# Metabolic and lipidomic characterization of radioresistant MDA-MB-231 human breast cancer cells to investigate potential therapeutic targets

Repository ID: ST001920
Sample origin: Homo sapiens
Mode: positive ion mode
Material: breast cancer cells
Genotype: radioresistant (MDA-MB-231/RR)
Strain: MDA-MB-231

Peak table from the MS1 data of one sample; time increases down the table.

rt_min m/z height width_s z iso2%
0.83 820.6 2.1e4 4 - -
0.83 680.0 1.9e4 1 - -
0.83 596.7 1.8e4 6 - -
0.83 480.6 1.8e4 7 - -
0.83 508.6 2.9e4 3 - -
0.83 823.4 2.5e4 6 - -
0.83 825.7 2.1e4 7 - -
0.83 783.6 1.9e4 9 - -
0.84 732.2 3.1e4 2 - -
0.84 721.3 2.8e4 8 1 -
0.84 585.0 2.7e4 10 - -
0.84 821.2 2.6e4 9 - -
0.84 576.1 2.3e4 10 - -
0.84 1155.8 2.1e4 6 - -
0.84 564.2 2.0e4 7 - -
0.84 1086.9 1.9e4 2 - -
0.84 960.0 1.7e4 3 - -
0.84 986.6 1.7e4 1 - -
0.84 795.6 2.3e4 3 - -
0.84 733.7 2.1e4 1 - -
0.84 730.5 2.0e4 6 - -
0.84 757.7 1.9e4 2 - -
0.84 640.6 1.8e4 1 - -
0.84 1025.6 1.8e4 1 - -
0.84 792.7 1.8e4 2 - -
0.84 1130.9 1.8e4 1 - -
0.84 623.7 1.7e4 3 - -
0.84 592.7 3.4e4 6 - -
0.84 762.6 3.0e4 3 1 -
0.84 769.4 2.7e4 8 1 -
0.84 799.0 2.6e4 8 - -
0.84 799.0 2.4e4 11 - -
0.84 1035.0 2.3e4 11 - -
0.84 591.1 1.8e4 2 - -
0.84 592.3 2.6e4 2 - -
0.84 1034.8 2.1e4 1 - -
0.84 1041.7 1.9e4 9 - -
0.84 616.1 1.9e4 2 - -
0.84 1168.2 1.9e4 3 - -
0.84 638.1 1.8e4 1 - -
0.84 484.9 1.7e4 2 - -
0.84 625.8 1.7e4 6 - -
0.84 594.5 3.4e4 4 - -
0.84 624.9 2.7e4 8 - -
0.84 826.3 2.0e4 2 - -
0.84 769.4 2.0e4 1 1 -
0.84 1071.7 1.8e4 3 1 -
0.84 797.7 1.8e4 1 - -
0.84 622.8 1.8e4 5 - -
0.85 748.1 2.4e4 1 - -
0.85 833.1 2.4e4 4 - -
0.85 623.2 2.2e4 11 - -
0.85 627.1 2.1e4 6 - -
0.85 984.5 1.8e4 3 - -
0.85 805.7 1.8e4 1 - -
0.85 813.1 1.7e4 6 - -
0.85 986.2 2.5e4 11 1 -
0.85 590.7 2.1e4 7 - -
0.85 780.8 2.0e4 2 - -
0.85 750.4 2.0e4 6 1 -
0.85 791.1 2.0e4 7 - -
0.85 735.5 1.9e4 2 - -
0.85 1033.4 1.8e4 5 - -
0.85 533.2 1.8e4 4 - -
0.85 813.7 1.8e4 9 - -
0.85 831.2 1.8e4 7 - -
0.85 598.5 1.7e4 6 - -
0.85 614.2 1.7e4 4 - -
0.85 762.4 3.4e4 8 - -
0.85 843.0 2.9e4 2 - -
0.85 734.8 3.2e4 1 1 -
0.85 768.4 2.8e4 8 - -
0.85 593.7 2.8e4 9 - -
0.85 817.5 2.7e4 2 - -
0.85 772.9 1.9e4 2 - -
0.85 641.4 1.8e4 6 - -
0.85 820.0 3.4e4 4 - -
0.85 808.5 2.9e4 4 - -
0.85 808.3 2.8e4 2 - -
0.85 733.3 2.4e4 2 - -
0.85 834.2 2.4e4 13 - -
0.85 778.4 1.7e4 5 - -
0.86 832.5 2.8e4 14 - -
0.86 613.1 2.7e4 8 - -
0.86 642.3 2.2e4 4 - -
0.86 836.5 2.1e4 4 - -
0.86 763.9 1.9e4 2 - -
0.86 843.2 1.8e4 1 - -
0.86 840.4 1.7e4 1 - -
0.86 811.4 3.3e4 1 - -
0.86 576.3 2.8e4 6 - -
0.86 830.6 2.0e4 3 - -
0.86 631.3 1.7e4 3 - -
0.86 719.4 1.7e4 6 - -
0.86 1008.9 2.8e4 7 - -
0.86 776.5 2.2e4 2 - -
0.86 575.9 2.1e4 1 - -
0.86 625.5 2.0e4 3 - -
0.86 600.7 1.9e4 8 - -
0.86 745.4 1.8e4 3 - -
0.86 793.0 1.7e4 1 - -
0.86 585.1 2.8e4 7 1 -
0.86 822.8 2.7e4 16 1 -
0.86 783.2 2.5e4 5 - -
0.86 1039.6 2.1e4 7 - -
0.86 615.2 2.0e4 6 - -
0.86 782.6 3.1e4 4 - -
0.86 508.9 2.6e4 1 - -
0.86 537.2 2.6e4 8 - -
0.86 775.5 2.4e4 8 - -
0.86 808.9 2.1e4 6 - -
0.86 757.7 2.1e4 2 - -
0.86 810.0 1.9e4 1 - -
0.86 794.5 1.9e4 8 - -
0.86 794.8 1.7e4 1 - -
0.87 762.5 3.1e4 3 - -
0.87 790.0 2.7e4 5 - -
0.87 895.2 2.5e4 7 - -
0.87 703.3 2.3e4 5 - -
0.87 613.3 2.2e4 5 - -
0.87 985.0 2.2e4 3 - -
0.87 640.2 2.1e4 9 - -
0.87 750.4 1.9e4 2 - -
0.87 668.3 1.9e4 2 - -
0.87 824.6 1.9e4 1 - -
0.87 1086.1 2.6e4 1 1 -
0.87 790.6 2.3e4 1 - -
0.87 606.8 2.2e4 10 - -
0.87 1036.7 2.9e4 7 - -
0.87 895.5 2.4e4 9 - -
0.87 624.6 2.0e4 28 - -
0.87 704.1 2.0e4 13 - -
0.87 522.3 1.9e4 10 - -
0.87 781.5 1.8e4 1 - -
0.87 592.8 3.3e4 9 - -
0.87 809.3 2.5e4 3 - -
0.87 794.7 2.0e4 9 - -
0.87 522.3 1.8e4 10 - -
0.88 508.6 3.2e4 2 - -
0.88 774.9 2.3e4 2 - -
0.88 827.8 2.2e4 1 - -
0.88 812.4 1.9e4 5 - -
0.88 985.4 2.8e4 7 - -
0.88 703.5 2.5e4 9 - -
0.88 585.0 2.3e4 5 - -
0.88 590.6 2.2e4 15 - -
0.88 562.7 2.0e4 4 - -
0.88 766.4 2.0e4 11 - -
0.88 686.1 2.0e4 3 - -
0.88 1056.1 1.9e4 3 - -
0.88 945.3 1.9e4 3 - -
0.88 1034.7 1.8e4 4 - -
0.88 1043.6 1.8e4 3 - -
0.88 640.9 2.7e4 8 - -
0.88 706.5 2.1e4 3 - -
0.88 612.8 2.1e4 2 - -
0.88 687.2 1.8e4 4 - -
0.88 819.7 3.0e4 2 - -
0.88 748.5 2.3e4 9 - -
0.88 836.6 2.2e4 3 - -
0.88 1033.1 1.9e4 8 - -
0.88 1156.3 1.8e4 3 - -
0.88 1047.1 1.7e4 1 - -
0.88 585.3 2.7e4 3 - -
0.88 807.6 1.8e4 2 - -
0.88 811.5 1.8e4 9 - -
0.88 826.7 1.8e4 2 - -
0.89 532.4 3.0e4 3 - -
0.89 799.9 3.0e4 3 - -
0.89 609.9 2.8e4 5 - -
0.89 504.6 2.6e4 7 1 -
0.89 1038.7 2.6e4 4 - -
0.89 794.5 2.5e4 8 1 -
0.89 810.9 2.4e4 3 - -
0.89 790.5 2.4e4 7 - -
0.89 616.5 1.7e4 3 - -
0.89 611.2 2.7e4 2 - -
0.89 832.0 2.4e4 5 - -
0.89 796.5 2.3e4 6 - -
0.89 823.3 2.0e4 4 - -
0.89 814.7 2.0e4 1 - -
0.89 591.1 2.0e4 4 - -
0.89 848.6 1.8e4 6 - -
0.89 752.5 1.7e4 2 - -
0.89 821.0 2.4e4 4 - -
0.89 626.4 2.4e4 10 - -
0.89 752.3 2.3e4 10 - -
0.89 792.3 1.8e4 5 - -
0.89 960.3 2.2e4 2 - -
0.89 795.6 2.2e4 8 - -
0.89 797.4 2.0e4 5 - -
0.89 1044.4 1.7e4 1 - -
0.89 817.2 3.1e4 6 - -
0.89 684.1 2.1e4 9 - -
0.89 615.9 2.0e4 4 - -
0.89 680.1 2.0e4 4 - -
0.89 797.9 2.0e4 3 - -
0.89 790.5 1.9e4 1 - -
0.89 639.4 1.9e4 7 - -
0.89 754.4 1.8e4 6 - -
